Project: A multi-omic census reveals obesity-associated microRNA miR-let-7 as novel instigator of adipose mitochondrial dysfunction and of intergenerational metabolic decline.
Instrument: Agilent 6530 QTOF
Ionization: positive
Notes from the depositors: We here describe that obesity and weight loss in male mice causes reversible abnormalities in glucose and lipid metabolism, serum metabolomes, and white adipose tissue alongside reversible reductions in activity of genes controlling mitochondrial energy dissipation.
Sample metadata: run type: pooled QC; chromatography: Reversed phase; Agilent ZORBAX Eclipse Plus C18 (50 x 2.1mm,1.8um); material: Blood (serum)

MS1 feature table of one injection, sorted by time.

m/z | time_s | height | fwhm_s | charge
459.451 | 242 | 3.2e3 | 2 | 2
284.135 | 242 | 1.4e3 | 2 | -
929.395 | 242 | 1.3e3 | 2 | 2
217.099 | 242 | 1.3e3 | 1 | -
845.316 | 242 | 1.2e3 | 2 | -
593.948 | 242 | 1.2e3 | 2 | -
866.296 | 242 | 1.0e3 | 2 | -
175.120 | 242 | 9.3e2 | 5 | -
367.965 | 242 | 9.2e2 | 3 | -
456.706 | 242 | 9.0e2 | 2 | -
463.191 | 243 | 3.0e3 | 2 | -
617.256 | 243 | 2.5e3 | 2 | -
936.869 | 243 | 1.7e3 | 3 | 2
195.075 | 243 | 1.3e3 | 2 | -
593.607 | 243 | 1.1e3 | 3 | -
620.265 | 243 | 9.3e2 | 2 | -
245.099 | 243 | 8.7e2 | 3 | -
487.154 | 243 | 5.2e3 | 2 | 1
231.119 | 243 | 1.8e3 | 2 | -
243.081 | 243 | 1.8e3 | 2 | -
921.405 | 243 | 1.6e3 | 1 | -
847.370 | 243 | 1.1e3 | 3 | -
367.760 | 243 | 8.4e2 | 2 | -
230.061 | 243 | 2.7e3 | 3 | -
209.135 | 243 | 1.2e3 | 3 | -
423.190 | 243 | 9.3e2 | 3 | -
273.130 | 243 | 8.6e2 | 2 | -
613.269 | 244 | 1.7e3 | 4 | -
202.066 | 244 | 1.7e3 | 2 | -
100.157 | 244 | 1.5e3 | 12 | -
231.167 | 244 | 1.3e3 | 2 | -
859.884 | 244 | 1.1e3 | 2 | 2
149.987 | 244 | 9.7e2 | 3 | -
561.234 | 244 | 8.9e2 | 2 | -
132.100 | 244 | 3.6e3 | 2 | -
283.128 | 244 | 2.5e3 | 1 | -
407.168 | 244 | 8.4e2 | 3 | -
341.043 | 244 | 4.6e3 | 2 | -
421.170 | 244 | 2.8e3 | 2 | -
363.026 | 244 | 2.2e3 | 2 | -
416.215 | 244 | 2.1e3 | 1 | -
391.166 | 244 | 1.4e3 | 2 | -
357.239 | 244 | 1.2e3 | 3 | -
338.176 | 244 | 1.0e3 | 2 | -
687.414 | 245 | 4.9e3 | 2 | 1
143.105 | 245 | 3.5e3 | 3 | -
263.081 | 245 | 1.4e3 | 4 | -
159.005 | 245 | 1.3e3 | 2 | -
223.989 | 245 | 1.1e3 | 5 | -
429.145 | 245 | 1.1e3 | 2 | -
362.183 | 245 | 1.0e3 | 2 | -
919.784 | 245 | 8.4e2 | 2 | -
916.283 | 245 | 5.6e3 | 2 | 2
611.191 | 245 | 5.1e3 | 3 | 3
908.295 | 245 | 3.7e3 | 2 | 2
911.302 | 245 | 2.1e3 | 2 | 2
125.095 | 245 | 1.5e3 | 3 | -
610.851 | 245 | 1.3e3 | 2 | -
460.274 | 245 | 1.1e3 | 1 | -
732.387 | 245 | 1.1e3 | 1 | -
113.964 | 245 | 9.3e2 | 8 | -
601.209 | 245 | 2.8e3 | 2 | 3
605.867 | 245 | 2.5e3 | 2 | 3
915.774 | 245 | 1.6e3 | 3 | -
478.274 | 245 | 1.6e3 | 1 | -
927.268 | 245 | 1.4e3 | 3 | 2
898.336 | 245 | 1.3e3 | 2 | -
360.217 | 245 | 1.2e3 | 3 | -
365.175 | 245 | 1.2e3 | 3 | -
359.135 | 245 | 9.3e2 | 5 | -
991.376 | 245 | 8.8e2 | 2 | 2
923.272 | 245 | 8.6e2 | 2 | -
533.174 | 246 | 4.9e3 | 2 | 1
145.046 | 246 | 1.6e3 | 3 | -
372.186 | 246 | 8.8e2 | 1 | -
919.280 | 246 | 8.4e2 | 1 | -
512.246 | 246 | 4.9e3 | 2 | -
539.184 | 246 | 4.5e3 | 2 | -
177.111 | 246 | 1.3e3 | 4 | -
278.013 | 246 | 8.7e2 | 1 | -
553.306 | 246 | 8.5e2 | 1 | -
952.489 | 246 | 3.6e3 | 2 | 1
133.088 | 246 | 2.7e3 | 2 | -
89.060 | 246 | 2.0e3 | 2 | -
145.049 | 246 | 1.3e3 | 4 | -
263.075 | 246 | 1.3e3 | 10 | -
248.112 | 246 | 1.2e3 | 1 | -
172.956 | 246 | 9.6e2 | 4 | -
222.100 | 247 | 2.5e3 | 2 | -
161.064 | 247 | 1.6e3 | 2 | -
395.214 | 247 | 1.2e3 | 2 | -
129.055 | 247 | 1.2e3 | 4 | -
666.307 | 247 | 1.6e3 | 2 | -
196.097 | 247 | 5.2e3 | 2 | 1
218.079 | 247 | 4.8e3 | 1 | -
273.094 | 247 | 3.9e3 | 2 | -
140.068 | 247 | 2.4e3 | 2 | -
150.092 | 247 | 1.4e3 | 1 | -
159.967 | 247 | 1.1e3 | 6 | -
142.963 | 247 | 9.6e2 | 7 | -
190.051 | 248 | 3.2e3 | 2 | -
303.106 | 248 | 2.6e3 | 1 | -
420.233 | 248 | 2.6e3 | 2 | -
158.099 | 248 | 2.4e3 | 3 | -
178.121 | 248 | 1.9e3 | 7 | -
420.740 | 248 | 1.4e3 | 1 | -
194.078 | 248 | 1.2e3 | 1 | -
224.095 | 248 | 2.4e3 | 1 | -
514.285 | 248 | 1.8e3 | 3 | 1
226.108 | 248 | 1.5e3 | 2 | -
531.180 | 248 | 1.4e3 | 2 | -
263.138 | 248 | 1.3e3 | 2 | -
172.097 | 248 | 1.3e3 | 2 | -
154.967 | 248 | 1.2e3 | 4 | -
181.991 | 248 | 8.7e2 | 4 | -
115.087 | 248 | 8.5e2 | 2 | -
509.201 | 248 | 2.4e3 | 3 | 1
186.110 | 248 | 2.3e3 | 2 | -
61.008 | 248 | 2.3e3 | 11 | -
659.247 | 248 | 1.8e3 | 1 | -
103.039 | 248 | 1.6e3 | 2 | -
251.146 | 249 | 8.8e2 | 2 | -
267.143 | 249 | 4.0e3 | 2 | -
84.960 | 249 | 1.4e3 | 10 | -
145.047 | 249 | 1.3e3 | 6 | -
195.994 | 249 | 1.2e3 | 9 | -
357.094 | 249 | 1.1e3 | 2 | -
256.178 | 249 | 9.9e2 | 3 | -
151.033 | 249 | 9.7e2 | 7 | -
245.099 | 249 | 4.4e3 | 2 | -
699.120 | 249 | 2.0e3 | 2 | -
240.146 | 249 | 1.7e3 | 1 | -
408.726 | 249 | 1.3e3 | 3 | -
390.187 | 249 | 1.3e3 | 2 | -
172.958 | 249 | 9.5e2 | 3 | -
149.985 | 249 | 9.2e2 | 2 | -
109.076 | 249 | 8.8e2 | 6 | -
451.198 | 249 | 8.3e2 | 4 | -
559.289 | 250 | 4.2e3 | 3 | -
114.066 | 250 | 4.1e3 | 7 | -
559.492 | 250 | 3.6e3 | 3 | -
466.247 | 250 | 3.1e3 | 3 | -
698.858 | 250 | 2.2e3 | 3 | 2
127.041 | 250 | 1.7e3 | 2 | -
460.239 | 250 | 1.7e3 | 2 | -
465.196 | 250 | 1.4e3 | 2 | -
217.107 | 250 | 1.4e3 | 3 | -
198.000 | 250 | 8.6e2 | 3 | -
559.296 | 250 | 4.0e3 | 3 | -
559.093 | 250 | 3.0e3 | 3 | -
429.243 | 250 | 2.9e3 | 2 | -
412.217 | 250 | 2.6e3 | 2 | -
179.991 | 250 | 2.1e3 | 9 | -
225.110 | 250 | 1.5e3 | 5 | -
931.818 | 250 | 1.2e3 | 3 | -
559.887 | 250 | 1.0e3 | 4 | -
158.082 | 250 | 5.5e3 | 2 | -
226.163 | 250 | 4.2e3 | 2 | -
434.200 | 250 | 3.7e3 | 2 | -
466.078 | 250 | 2.0e3 | 3 | 3
559.697 | 250 | 2.0e3 | 3 | -
642.337 | 250 | 1.2e3 | 2 | -
599.182 | 250 | 1.1e3 | 2 | -
466.572 | 250 | 9.8e2 | 3 | -
583.210 | 251 | 4.4e3 | 2 | 1
577.202 | 251 | 4.4e3 | 2 | -
83.050 | 251 | 1.6e3 | 4 | -
113.060 | 251 | 1.4e3 | 2 | -
136.052 | 251 | 1.4e3 | 3 | -
184.986 | 251 | 1.3e3 | 7 | -
418.264 | 251 | 8.8e2 | 2 | -
61.037 | 251 | 8.4e2 | 6 | -
333.115 | 251 | 2.8e3 | 2 | -
166.087 | 251 | 1.8e3 | 2 | -
154.969 | 251 | 1.4e3 | 4 | -
120.077 | 251 | 8.8e2 | 4 | -
310.978 | 251 | 2.8e3 | 2 | -
218.970 | 251 | 1.1e3 | 3 | -
144.982 | 251 | 1.1e3 | 6 | -
269.953 | 251 | 1.0e3 | 2 | -
253.980 | 251 | 9.6e2 | 2 | -
253.164 | 252 | 5.5e3 | 2 | -
160.097 | 252 | 2.2e3 | 3 | -
249.156 | 252 | 1.5e3 | 4 | -
227.173 | 252 | 1.5e3 | 4 | -
419.314 | 252 | 1.2e3 | 24 | -
130.968 | 252 | 9.1e2 | 3 | -
149.988 | 252 | 8.8e2 | 5 | -
274.112 | 252 | 4.0e3 | 2 | -
472.780 | 252 | 3.4e3 | 2 | 2
559.690 | 252 | 8.3e2 | 1 | -
192.069 | 252 | 5.6e3 | 2 | 1
201.122 | 252 | 2.1e3 | 2 | -
144.065 | 252 | 1.7e3 | 2 | -
90.009 | 252 | 1.3e3 | 6 | -
141.091 | 252 | 1.3e3 | 2 | -
172.956 | 252 | 9.7e2 | 2 | -
366.165 | 253 | 2.6e3 | 2 | -
553.231 | 253 | 2.3e3 | 3 | -
367.159 | 253 | 1.6e3 | 2 | -
